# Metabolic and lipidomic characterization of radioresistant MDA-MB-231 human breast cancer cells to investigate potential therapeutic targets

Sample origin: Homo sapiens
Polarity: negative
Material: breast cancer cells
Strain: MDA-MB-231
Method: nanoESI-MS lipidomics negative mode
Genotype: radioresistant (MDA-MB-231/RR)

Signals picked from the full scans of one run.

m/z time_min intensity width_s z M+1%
569.2 0.34 3.1e3 12 - -
767.5 0.34 3.0e3 3 - -
862.5 0.34 2.6e3 5 - -
589.6 0.34 3.6e3 3 - -
1067.4 0.34 3.2e3 1 - -
1013.7 0.34 2.7e3 7 - -
539.1 0.34 6.2e3 5 - -
560.0 0.34 5.3e3 2 - -
774.6 0.34 4.4e3 10 - -
864.7 0.34 4.1e3 3 - -
832.4 0.34 3.5e3 6 - -
641.8 0.34 2.6e3 2 - -
1077.9 0.34 2.6e3 2 - -
748.6 0.35 7.4e3 4 - -
609.3 0.35 6.9e3 2 - -
596.2 0.35 6.7e3 6 - -
809.2 0.35 4.9e3 2 - -
833.3 0.35 3.6e3 5 - -
1014.5 0.35 3.3e3 6 - -
791.4 0.35 3.2e3 5 - -
820.5 0.35 3.0e3 8 1 74
640.7 0.35 2.7e3 2 - -
886.6 0.35 7.2e3 3 - -
539.1 0.35 6.8e3 8 - -
633.1 0.35 4.6e3 4 - -
558.0 0.35 4.3e3 4 - -
1060.5 0.35 3.8e3 5 - -
1040.1 0.35 3.6e3 6 1 88
1070.2 0.35 3.2e3 7 - -
619.0 0.35 2.7e3 9 - -
805.5 0.35 5.1e3 4 - -
556.5 0.35 4.4e3 7 - -
719.8 0.35 3.8e3 1 - -
550.5 0.35 3.1e3 3 - -
1063.6 0.35 3.1e3 8 - -
633.4 0.35 2.8e3 3 - -
1086.2 0.35 2.8e3 8 - -
655.9 0.35 2.7e3 1 - -
761.1 0.35 6.5e3 5 - -
508.7 0.35 3.7e3 3 - -
592.3 0.35 5.0e3 3 - -
550.2 0.35 4.2e3 6 - -
721.6 0.35 3.7e3 4 - -
1038.6 0.35 2.9e3 2 - -
778.5 0.35 2.6e3 4 - -
601.0 0.35 2.6e3 6 - -
540.2 0.36 4.3e3 7 - -
557.8 0.36 3.4e3 2 - -
864.9 0.36 3.3e3 2 - -
775.6 0.36 5.1e3 5 1 64
597.3 0.36 4.1e3 6 - -
883.6 0.36 3.7e3 7 - -
523.1 0.36 2.8e3 4 - -
598.1 0.36 4.2e3 3 - -
615.1 0.36 3.9e3 1 - -
744.6 0.36 3.8e3 5 - -
591.2 0.36 3.8e3 10 - -
534.1 0.36 3.4e3 7 - -
634.9 0.36 3.0e3 2 - -
777.7 0.36 2.8e3 4 - -
887.9 0.36 5.0e3 1 - -
580.5 0.36 4.5e3 4 1 58
540.1 0.36 3.9e3 6 - -
637.1 0.36 2.8e3 6 - -
889.6 0.36 2.7e3 5 - -
865.5 0.36 2.6e3 3 1 68
750.6 0.37 4.8e3 4 1 65
592.1 0.37 4.8e3 6 - -
593.1 0.37 3.3e3 7 - -
1069.3 0.37 2.9e3 2 - -
571.2 0.37 2.8e3 4 - -
1095.5 0.37 2.7e3 3 1 68
536.4 0.37 6.6e3 2 - -
863.6 0.37 5.2e3 4 - -
775.6 0.37 4.1e3 6 - -
845.5 0.37 3.7e3 9 - -
552.2 0.37 3.3e3 3 - -
636.2 0.37 3.1e3 6 - -
816.4 0.37 2.8e3 5 - -
693.5 0.37 2.8e3 13 - -
596.2 0.37 7.1e3 10 - -
762.0 0.37 3.9e3 9 1 61
569.5 0.37 3.3e3 1 - -
1078.8 0.37 3.3e3 1 - -
533.1 0.37 3.3e3 13 - -
1065.4 0.37 3.2e3 4 - -
616.1 0.37 7.3e3 10 - -
818.5 0.37 6.0e3 6 - -
588.7 0.37 4.3e3 7 - -
614.4 0.37 4.0e3 3 - -
810.7 0.37 3.8e3 3 - -
1059.4 0.37 2.7e3 3 - -
819.4 0.37 5.2e3 4 - -
749.6 0.37 4.0e3 5 - -
1070.4 0.37 3.1e3 9 1 63
1041.8 0.37 2.9e3 6 - -
624.2 0.37 2.9e3 7 1 65
511.6 0.37 2.6e3 3 - -
615.6 0.38 5.2e3 1 - -
1089.4 0.38 3.0e3 10 - -
845.6 0.38 2.7e3 1 1 70
538.4 0.38 4.4e3 2 - -
640.0 0.38 3.6e3 8 - -
792.5 0.38 3.6e3 7 - -
638.1 0.38 3.1e3 3 - -
791.3 0.38 2.9e3 5 - -
556.9 0.38 6.1e3 8 - -
580.1 0.38 5.0e3 5 - -
1066.3 0.38 3.3e3 7 - -
773.6 0.38 2.9e3 9 - -
567.5 0.38 4.4e3 1 - -
810.5 0.38 4.2e3 5 - -
888.7 0.38 3.4e3 1 - -
642.3 0.38 2.8e3 1 - -
1061.8 0.38 2.6e3 4 - -
834.4 0.38 4.0e3 8 - -
591.2 0.38 3.1e3 9 - -
778.7 0.38 2.6e3 2 - -
512.2 0.38 2.6e3 3 - -
784.0 0.39 5.0e3 7 - -
805.6 0.39 4.8e3 9 - -
722.6 0.39 4.4e3 3 1 67
559.9 0.39 4.3e3 2 - -
766.5 0.39 4.1e3 7 1 56
1038.6 0.39 3.5e3 5 - -
883.6 0.39 3.4e3 3 - -
1085.1 0.39 3.0e3 4 - -
1042.3 0.39 2.7e3 4 - -
595.2 0.39 7.0e3 10 - -
716.5 0.39 4.4e3 3 1 38
834.7 0.39 4.0e3 3 - -
618.0 0.39 3.7e3 5 - -
721.5 0.39 3.5e3 6 - -
510.7 0.39 3.4e3 1 - -
862.7 0.39 3.1e3 6 - -
628.3 0.39 2.8e3 4 - -
719.7 0.39 5.1e3 3 - -
595.7 0.39 5.0e3 2 - -
558.0 0.39 4.2e3 2 - -
552.1 0.39 4.0e3 6 - -
598.3 0.39 3.7e3 10 - -
577.2 0.39 3.0e3 2 - -
887.6 0.39 6.6e3 4 1 52
578.1 0.39 5.8e3 5 - -
719.6 0.39 5.7e3 7 - -
758.0 0.39 5.0e3 7 - -
597.0 0.39 4.3e3 5 - -
831.6 0.39 3.9e3 5 - -
836.5 0.39 3.8e3 7 - -
1063.9 0.39 3.5e3 12 - -
576.4 0.39 3.3e3 1 - -
575.2 0.39 3.2e3 5 - -
1042.7 0.39 3.1e3 9 - -
568.2 0.39 5.9e3 8 - -
567.1 0.39 5.8e3 11 - -
609.8 0.39 5.4e3 3 - -
746.7 0.39 3.1e3 4 - -
804.7 0.39 3.0e3 2 - -
634.7 0.39 3.0e3 3 - -
642.1 0.39 2.8e3 6 - -
582.2 0.40 5.8e3 4 - -
632.1 0.40 4.8e3 11 - -
579.1 0.40 4.0e3 3 - -
742.6 0.40 3.3e3 3 - -
1088.1 0.40 3.2e3 13 1 96
1085.4 0.40 3.1e3 11 1 92
789.1 0.40 6.4e3 2 - -
539.1 0.40 6.7e3 5 - -
792.6 0.40 3.5e3 2 - -
1012.6 0.40 3.2e3 7 - -
605.0 0.40 2.8e3 9 - -
1069.8 0.40 2.8e3 11 - -
611.6 0.40 4.7e3 3 - -
508.7 0.40 3.3e3 1 - -
1087.8 0.40 3.3e3 10 1 94
716.6 0.40 3.3e3 8 - -
636.6 0.40 3.1e3 10 - -
592.8 0.40 3.0e3 3 - -
888.8 0.40 2.7e3 2 1 74
611.0 0.41 6.7e3 1 - -
608.0 0.41 6.2e3 4 - -
622.1 0.41 3.0e3 10 - -
507.1 0.41 2.8e3 6 - -
863.6 0.41 5.5e3 7 - -
607.4 0.41 5.3e3 2 - -
626.3 0.41 3.9e3 5 - -
1069.2 0.41 3.2e3 2 - -
1068.7 0.41 3.0e3 13 - -
612.2 0.41 6.2e3 10 - -
557.0 0.41 5.7e3 9 - -
630.9 0.41 4.9e3 10 - -
1040.6 0.41 3.9e3 1 - -
632.4 0.41 3.8e3 5 - -
593.3 0.41 3.7e3 3 - -
1088.3 0.41 3.4e3 13 - -
590.2 0.41 4.9e3 3 - -
614.5 0.41 4.0e3 3 - -
550.4 0.41 4.0e3 3 - -
1012.6 0.41 3.5e3 6 - -
816.5 0.41 3.3e3 9 - -
1068.9 0.41 2.7e3 3 - -
858.7 0.41 2.7e3 1 - -
791.5 0.41 2.7e3 2 - -
818.5 0.41 6.4e3 7 1 70
591.9 0.41 4.9e3 3 - -
861.6 0.41 4.5e3 9 1 52
533.1 0.41 3.6e3 5 - -
1067.6 0.41 3.5e3 6 - -
1086.7 0.41 3.2e3 6 - -
599.0 0.41 2.8e3 8 - -
762.9 0.41 2.6e3 4 - -
592.3 0.42 6.0e3 1 1 54
886.8 0.42 5.3e3 1 - -
863.8 0.42 5.1e3 3 - -
560.3 0.42 4.9e3 1 - -
812.4 0.42 3.8e3 1 - -
1066.1 0.42 3.7e3 1 - -
640.0 0.42 3.5e3 15 - -
641.1 0.42 3.0e3 8 - -
590.7 0.42 3.0e3 3 - -
1060.7 0.42 2.9e3 4 - -
1040.6 0.42 4.6e3 5 - -
630.9 0.42 4.2e3 7 - -
534.3 0.42 4.1e3 1 - -
749.6 0.42 4.0e3 6 - -
762.6 0.42 3.7e3 4 - -
804.6 0.42 2.7e3 7 - -
577.9 0.42 5.9e3 3 - -
835.6 0.42 5.5e3 9 - -
567.0 0.42 5.4e3 12 - -
750.6 0.42 4.2e3 6 1 57
1058.9 0.42 3.0e3 9 1 79
512.2 0.42 3.0e3 5 - -
617.4 0.42 2.8e3 1 - -
1086.0 0.42 2.8e3 4 - -
776.4 0.42 2.8e3 1 - -
557.1 0.42 7.1e3 8 1 53
784.9 0.42 5.2e3 8 - -
758.3 0.42 5.2e3 14 - -
617.1 0.42 4.2e3 10 - -
1064.6 0.42 4.0e3 13 - -
597.5 0.42 3.9e3 7 - -
597.8 0.42 3.2e3 4 - -
601.1 0.42 2.7e3 4 - -
811.9 0.42 2.7e3 15 - -
748.6 0.42 6.7e3 3 - -
805.0 0.42 4.0e3 6 - -
567.5 0.42 3.9e3 2 - -
577.1 0.42 3.4e3 5 - -
837.6 0.42 3.2e3 8 - -
634.3 0.42 3.0e3 4 - -
783.0 0.42 2.8e3 7 - -
646.1 0.42 2.6e3 1 1 62
509.1 0.43 6.0e3 3 - -
789.7 0.43 5.5e3 1 - -
612.3 0.43 5.4e3 1 - -
809.9 0.43 4.5e3 11 - -
832.8 0.43 3.4e3 1 - -
576.4 0.43 3.0e3 1 - -
1036.9 0.43 2.6e3 4 - -
761.5 0.43 6.9e3 3 1 55
592.2 0.43 5.6e3 10 - -
833.6 0.43 4.0e3 11 - -
632.7 0.43 3.5e3 4 - -
1064.7 0.43 3.3e3 5 - -
745.6 0.43 2.9e3 5 - -
1043.6 0.43 2.7e3 1 - -
1030.7 0.43 2.6e3 6 - -
835.6 0.43 5.3e3 6 - -
606.2 0.43 4.5e3 7 - -
540.2 0.43 3.5e3 5 - -
864.6 0.43 3.0e3 6 - -
600.4 0.43 2.8e3 6 - -
861.9 0.43 2.6e3 2 - -
616.5 0.43 5.8e3 1 - -
614.1 0.43 5.8e3 7 - -
1040.6 0.43 4.3e3 10 - -
551.1 0.43 4.2e3 7 - -
559.8 0.43 4.1e3 2 - -
835.9 0.43 3.6e3 2 - -
1074.7 0.43 3.1e3 3 - -
1062.5 0.43 2.9e3 5 - -
792.5 0.43 2.8e3 1 - -
1071.5 0.43 2.7e3 1 - -
593.6 0.44 3.6e3 1 - -
1063.4 0.44 3.3e3 9 - -
764.5 0.44 2.7e3 6 - -
596.5 0.44 5.8e3 2 1 60
558.4 0.44 5.6e3 10 - -
747.2 0.44 3.9e3 1 - -
821.7 0.44 3.0e3 1 - -
886.6 0.44 7.2e3 5 - -
568.2 0.44 6.1e3 13 1 56
887.9 0.44 5.4e3 1 1 72
630.5 0.44 4.1e3 4 - -
836.5 0.44 3.8e3 7 - -
592.5 0.44 3.7e3 3 - -
834.2 0.44 3.7e3 12 - -
783.4 0.44 3.2e3 3 - -
634.1 0.44 3.1e3 15 - -
1114.4 0.44 2.7e3 4 - -
759.4 0.44 5.4e3 8 - -
864.9 0.44 3.5e3 1 - -
1056.5 0.44 3.1e3 1 - -
1088.5 0.44 3.7e3 6 - -
1062.6 0.44 3.6e3 4 - -
883.5 0.44 3.3e3 3 - -
642.5 0.44 2.7e3 1 - -
862.5 0.44 2.7e3 6 - -
578.3 0.45 6.8e3 8 - -
831.6 0.45 4.8e3 8 - -
836.6 0.45 3.9e3 4 - -
1036.5 0.45 3.2e3 5 - -
764.5 0.45 3.1e3 9 1 71
555.1 0.45 3.1e3 5 - -
539.8 0.45 3.0e3 3 - -
722.6 0.45 3.9e3 3 - -
1014.6 0.45 3.2e3 9 - -
1038.3 0.45 3.0e3 4 - -
767.6 0.45 2.6e3 7 - -
609.3 0.45 6.8e3 2 - -
776.6 0.45 3.6e3 7 - -
820.6 0.45 3.3e3 6 - -
773.6 0.45 3.1e3 5 - -
791.4 0.45 3.1e3 4 - -
509.2 0.45 5.4e3 4 - -
600.0 0.45 3.9e3 6 - -
593.2 0.45 3.6e3 5 - -
533.3 0.45 3.4e3 4 - -
744.7 0.45 3.4e3 7 - -
624.2 0.45 3.1e3 10 1 65
785.2 0.45 6.7e3 10 - -
607.8 0.45 6.5e3 3 - -
1065.9 0.45 3.9e3 14 - -
579.7 0.45 2.9e3 3 - -
838.6 0.45 2.9e3 6 - -
808.0 0.46 7.4e3 2 - -
556.5 0.46 4.7e3 2 - -
631.0 0.46 4.4e3 4 - -
716.6 0.46 3.8e3 3 - -
1087.4 0.46 3.1e3 3 - -
773.6 0.46 2.8e3 4 - -
1058.2 0.46 2.7e3 8 - -
552.5 0.46 2.6e3 1 - -
774.5 0.46 4.7e3 5 - -
745.7 0.46 4.1e3 4 - -
1061.5 0.46 2.9e3 2 - -
635.0 0.46 2.8e3 6 - -
1013.0 0.46 2.8e3 1 - -
593.7 0.46 5.2e3 1 - -
790.5 0.46 5.1e3 4 - -
590.1 0.46 5.0e3 10 - -
580.1 0.46 4.2e3 7 - -
551.2 0.46 3.8e3 10 - -
833.4 0.46 3.6e3 3 - -
618.1 0.46 3.4e3 11 - -
888.8 0.46 3.3e3 2 - -
884.7 0.46 3.2e3 7 - -
748.7 0.46 6.8e3 2 1 58
616.4 0.46 6.1e3 2 - -
806.5 0.46 4.7e3 4 - -
560.5 0.46 4.5e3 2 - -
581.3 0.46 4.2e3 8 - -
1062.5 0.46 3.4e3 8 - -
576.5 0.46 3.1e3 3 - -
865.6 0.46 2.6e3 6 - -
612.8 0.47 5.9e3 12 - -
589.1 0.47 4.8e3 8 - -
632.8 0.47 4.2e3 17 - -
632.5 0.47 4.2e3 6 - -
593.4 0.47 3.9e3 5 - -
1061.9 0.47 3.0e3 8 - -
812.3 0.47 2.7e3 12 - -
611.1 0.47 7.0e3 5 - -
887.9 0.47 4.1e3 1 - -
641.1 0.47 3.0e3 6 - -
614.2 0.47 4.4e3 2 - -
552.2 0.47 3.4e3 4 - -
1070.3 0.47 3.1e3 6 - -
792.4 0.47 2.8e3 5 - -
640.5 0.47 2.6e3 2 - -
534.3 0.47 4.0e3 2 - -
834.9 0.47 3.9e3 3 - -
1039.2 0.47 3.7e3 7 - -
1061.9 0.47 3.2e3 10 - -
578.6 0.47 3.0e3 1 - -
1035.7 0.47 2.7e3 10 - -
718.6 0.47 7.2e3 6 1 59
557.0 0.47 4.5e3 1 - -
775.7 0.47 4.4e3 7 1 78
576.0 0.47 3.9e3 10 - -
837.8 0.47 3.2e3 1 - -
1041.6 0.47 3.1e3 8 1 105
1060.2 0.47 2.8e3 6 - -
748.1 0.47 2.6e3 2 - -
790.4 0.48 5.8e3 3 1 51
818.5 0.48 5.7e3 7 - -
863.6 0.48 5.4e3 5 - -
558.6 0.48 5.3e3 1 - -
819.5 0.48 5.2e3 7 - -
